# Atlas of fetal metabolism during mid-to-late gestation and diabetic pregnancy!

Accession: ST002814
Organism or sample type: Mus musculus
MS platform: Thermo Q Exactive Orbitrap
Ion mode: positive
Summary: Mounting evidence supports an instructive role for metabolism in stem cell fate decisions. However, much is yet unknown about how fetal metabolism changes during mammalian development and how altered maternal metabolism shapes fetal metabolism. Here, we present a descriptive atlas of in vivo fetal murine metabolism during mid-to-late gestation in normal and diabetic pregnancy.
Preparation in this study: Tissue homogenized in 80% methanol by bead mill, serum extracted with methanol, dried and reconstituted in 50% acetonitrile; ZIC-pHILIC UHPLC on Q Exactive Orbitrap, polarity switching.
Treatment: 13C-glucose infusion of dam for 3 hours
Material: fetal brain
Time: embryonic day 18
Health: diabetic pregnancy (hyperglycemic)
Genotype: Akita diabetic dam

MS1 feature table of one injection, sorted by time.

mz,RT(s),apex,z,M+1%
270.314,1418,7.9e3,-,-
198.008,1418,5.4e3,-,-
212.024,1418,5.2e3,-,-
209.012,1418,4.0e3,-,-
216.979,1418,3.8e3,-,-
171.104,1418,3.6e3,-,-
215.138,1418,3.5e3,-,-
212.013,1422,3.4e4,-,-
242.283,1425,2.1e4,1,18
295.972,1425,6.7e3,-,-
194.005,1425,5.1e3,-,-
229.126,1425,3.6e3,-,-
214.252,1429,1.7e4,-,-
210.028,1429,1.1e4,-,-
202.963,1429,5.9e3,-,-
183.992,1429,4.2e3,-,-
178.986,1433,4.1e4,-,-
196.012,1433,1.4e4,-,-
371.028,1433,4.3e3,-,-
239.040,1433,3.9e3,-,-
513.944,1433,3.8e3,-,-
193.001,1436,7.7e4,-,-
212.178,1436,2.7e4,-,-
207.017,1436,1.1e4,-,-
194.997,1440,3.0e4,-,-
169.002,1440,9.9e3,-,-
280.153,1440,3.5e3,-,-
217.081,1443,5.2e3,-,-
309.180,1443,3.7e3,-,-
212.127,1447,1.8e4,-,-
126.022,1447,3.6e3,-,-
244.263,1451,4.3e3,-,-
140.070,1458,4.1e3,-,-
452.393,1461,3.8e3,-,-
225.184,1465,3.5e3,-,-
230.130,1469,4.4e3,-,-
171.106,1472,4.9e3,-,-
171.104,1472,4.7e3,-,-
495.933,1472,4.3e3,-,-
240.135,1472,3.8e3,-,-
361.174,1472,3.4e3,-,-
468.388,1476,3.7e3,-,-
212.015,1490,1.5e4,-,-
164.136,1494,4.0e3,-,-
123.117,1494,4.0e3,-,-
224.128,1494,3.7e3,-,-
240.122,1494,3.5e3,-,-
115.070,1494,3.4e3,-,-
346.031,1498,3.7e3,-,-
269.210,1498,3.6e3,-,-
258.278,1501,4.9e3,-,-
205.143,1501,3.5e3,-,-
460.033,1505,3.5e3,-,-
309.180,1505,3.4e3,-,-
212.111,1508,6.1e3,-,-
91.055,1508,4.5e3,-,-
324.143,1508,4.5e3,-,-
170.154,1508,3.7e3,-,-
247.226,1512,4.4e3,-,-
326.206,1512,3.7e3,-,-
167.147,1512,3.6e3,-,-
193.158,1512,3.6e3,-,-
409.243,1516,7.1e3,-,-
180.113,1516,4.2e3,-,-
333.188,1516,3.7e3,-,-
154.122,1516,3.6e3,-,-
385.145,1519,3.8e3,-,-
230.247,1523,5.6e4,1,15
212.175,1523,3.6e4,-,-
287.221,1523,4.3e3,-,-
253.147,1523,4.1e3,-,-
243.195,1527,4.2e3,-,-
141.065,1530,4.1e3,-,-
294.132,1534,4.0e3,-,-
254.149,1534,4.0e3,-,-
152.070,1534,3.6e3,-,-
139.075,1534,3.5e3,-,-
190.116,1534,3.5e3,-,-
171.104,1537,5.9e3,-,-
304.299,1541,1.2e4,-,-
170.081,1541,3.8e3,-,-
468.387,1541,3.8e3,-,-
226.159,1545,3.9e3,-,-
234.090,1548,3.5e3,-,-
202.216,1552,2.3e4,-,-
230.130,1552,4.0e3,-,-
331.185,1552,3.9e3,-,-
341.217,1559,5.6e3,-,-
231.158,1559,4.9e3,-,-
241.179,1559,4.1e3,-,-
242.283,1559,3.7e3,-,-
119.086,1559,3.5e3,-,-
126.074,1563,3.5e3,-,-
212.174,1566,3.7e4,-,-
228.268,1566,8.2e3,-,-
490.979,1566,6.1e3,-,-
138.091,1566,4.1e3,-,-
167.081,1566,4.1e3,-,-
410.183,1566,3.9e3,-,-
309.180,1566,3.7e3,-,-
212.138,1570,1.0e4,-,-
171.120,1570,7.9e3,-,-
204.086,1570,4.0e3,-,-
452.393,1570,3.9e3,-,-
174.148,1570,3.9e3,-,-
294.132,1570,3.6e3,-,-
385.145,1573,3.8e3,-,-
208.108,1573,3.6e3,-,-
166.050,1577,4.1e3,-,-
223.168,1577,3.9e3,-,-
287.221,1577,3.8e3,-,-
199.096,1577,3.4e3,-,-
212.058,1580,2.8e4,-,-
89.071,1580,4.0e3,-,-
127.075,1580,3.6e3,-,-
422.183,1584,4.3e3,-,-
226.122,1584,4.2e3,-,-
232.190,1584,3.9e3,-,-
278.210,1584,3.8e3,-,-
306.299,1584,3.4e3,-,-
196.117,1588,4.6e3,-,-
327.076,1591,4.9e3,-,-
242.174,1591,3.7e3,-,-
225.184,1591,3.7e3,-,-
212.129,1595,3.6e4,-,-
214.216,1595,6.0e3,-,-
104.082,1595,5.0e3,-,-
300.927,1595,4.6e3,-,-
333.188,1595,4.0e3,-,-
200.237,1598,6.8e3,-,-
180.113,1601,3.5e3,-,-
158.190,1605,3.2e4,1,11
213.195,1605,4.7e3,-,-
380.336,1605,4.4e3,-,-
538.010,1605,3.7e3,-,-
299.159,1605,3.7e3,-,-
225.195,1609,4.6e3,-,-
209.153,1609,4.2e3,-,-
247.226,1609,4.2e3,-,-
149.059,1616,3.5e3,-,-
186.221,1619,3.7e4,1,12
171.123,1619,3.5e3,-,-
224.091,1623,4.6e3,-,-
245.210,1623,4.3e3,-,-
152.070,1626,3.7e3,-,-
212.137,1630,1.2e4,-,-
204.086,1630,4.1e3,-,-
201.148,1630,3.9e3,-,-
184.096,1630,3.7e3,-,-
230.130,1630,3.4e3,-,-
171.120,1633,7.0e3,-,-
215.138,1633,4.4e3,-,-
190.116,1637,4.0e3,-,-
241.216,1637,3.7e3,-,-
139.075,1637,3.6e3,-,-
211.143,1640,4.3e3,-,-
155.070,1640,4.0e3,-,-
241.144,1644,4.4e3,-,-
194.129,1651,4.4e3,-,-
341.217,1651,4.0e3,-,-
212.063,1654,2.9e4,-,-
199.096,1654,3.5e3,-,-
233.982,1657,4.0e3,-,-
143.070,1657,3.6e3,-,-
213.015,1661,4.0e3,-,-
